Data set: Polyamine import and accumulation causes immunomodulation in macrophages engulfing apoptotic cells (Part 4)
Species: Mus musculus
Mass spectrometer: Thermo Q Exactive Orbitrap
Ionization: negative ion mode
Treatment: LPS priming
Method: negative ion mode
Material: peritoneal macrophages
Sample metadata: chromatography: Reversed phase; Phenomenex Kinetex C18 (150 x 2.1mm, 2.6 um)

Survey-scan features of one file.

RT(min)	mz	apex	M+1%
3.57	122.046	1.2e4	-
3.58	119.035	1.5e5	-
3.58	216.088	4.6e4	-
3.58	116.923	4.6e4	-
3.58	142.025	2.9e4	-
3.58	108.027	2.9e4	-
3.58	97.027	1.9e4	-
3.58	130.049	1.8e4	-
3.58	215.057	1.6e4	-
3.58	277.095	1.4e4	-
3.59	94.924	2.0e4	-
3.59	168.040	2.0e4	-
3.59	127.000	1.8e4	-
3.59	140.001	1.5e4	-
3.59	197.082	1.6e4	-
3.60	125.899	1.5e4	-
3.60	239.077	1.3e4	-
3.61	78.021	1.5e4	-
3.62	190.036	2.3e4	-
3.62	178.025	1.7e4	-
3.62	217.072	1.4e4	-
3.62	121.022	5.3e4	-
3.62	172.025	2.9e4	-
3.62	104.011	2.1e4	-
3.62	291.111	2.0e4	-
3.62	253.120	1.3e4	-
3.62	112.026	1.2e4	-
3.63	121.014	9.3e4	-
3.63	124.003	1.8e4	-
3.63	154.040	1.7e4	-
3.64	116.923	5.4e4	-
3.64	165.004	2.0e4	-
3.64	132.032	1.9e4	-
3.64	169.014	3.0e4	-
3.64	127.947	1.4e4	-
3.64	160.038	1.4e4	-
3.65	148.001	1.3e4	-
3.65	208.062	1.8e4	-
3.65	159.041	1.5e4	-
3.65	241.120	1.5e4	-
3.66	195.066	1.4e4	-
3.67	94.040	6.7e4	-
3.67	116.923	6.3e4	-
3.67	168.999	2.6e4	-
3.67	102.001	2.3e4	-
3.67	106.070	2.2e4	-
3.67	164.009	2.1e4	-
3.67	181.035	1.4e4	-
3.67	95.006	1.7e4	-
3.67	105.027	1.4e4	-
3.67	157.122	1.2e4	-
3.68	67.000	1.6e4	-
3.68	197.046	1.5e4	-
3.68	106.003	9.5e4	-
3.68	83.995	5.4e4	-
3.68	119.043	5.4e4	-
3.68	152.009	3.0e4	-
3.68	125.927	2.4e4	-
3.68	148.033	2.3e4	-
3.68	96.027	1.3e4	-
3.69	214.073	5.7e4	-
3.69	167.035	2.8e4	-
3.69	192.052	2.0e4	-
3.69	225.052	1.5e4	-
3.69	193.036	1.3e4	-
3.70	216.853	1.3e5	-
3.70	226.092	2.2e4	-
3.70	150.888	2.0e4	-
3.70	270.110	1.7e4	-
3.70	136.033	1.7e4	-
3.70	178.025	1.6e4	-
3.70	175.098	1.4e4	-
3.70	188.020	1.4e4	-
3.70	106.009	2.3e4	-
3.70	199.081	1.7e4	-
3.70	140.001	1.6e4	-
3.70	170.010	1.4e4	-
3.70	241.120	1.1e4	-
3.71	89.994	2.4e4	-
3.71	142.943	1.5e4	-
3.71	214.084	1.4e4	-
3.71	185.065	1.3e4	-
3.72	99.924	6.4e4	-
3.72	217.853	3.0e4	-
3.72	208.062	1.6e4	-
3.72	174.049	1.4e4	-
3.72	182.949	3.1e4	-
3.72	248.973	2.8e4	-
3.72	140.938	2.6e4	-
3.72	125.899	2.3e4	-
3.72	162.049	1.5e4	-
3.73	256.846	2.4e4	-
3.74	175.061	1.5e5	14
3.74	177.077	1.3e5	-
3.74	191.056	1.1e5	-
3.74	205.072	1.1e5	-
3.74	99.924	9.9e4	-
3.74	164.045	9.4e4	-
3.74	190.072	8.2e4	-
3.74	84.019	6.3e4	-
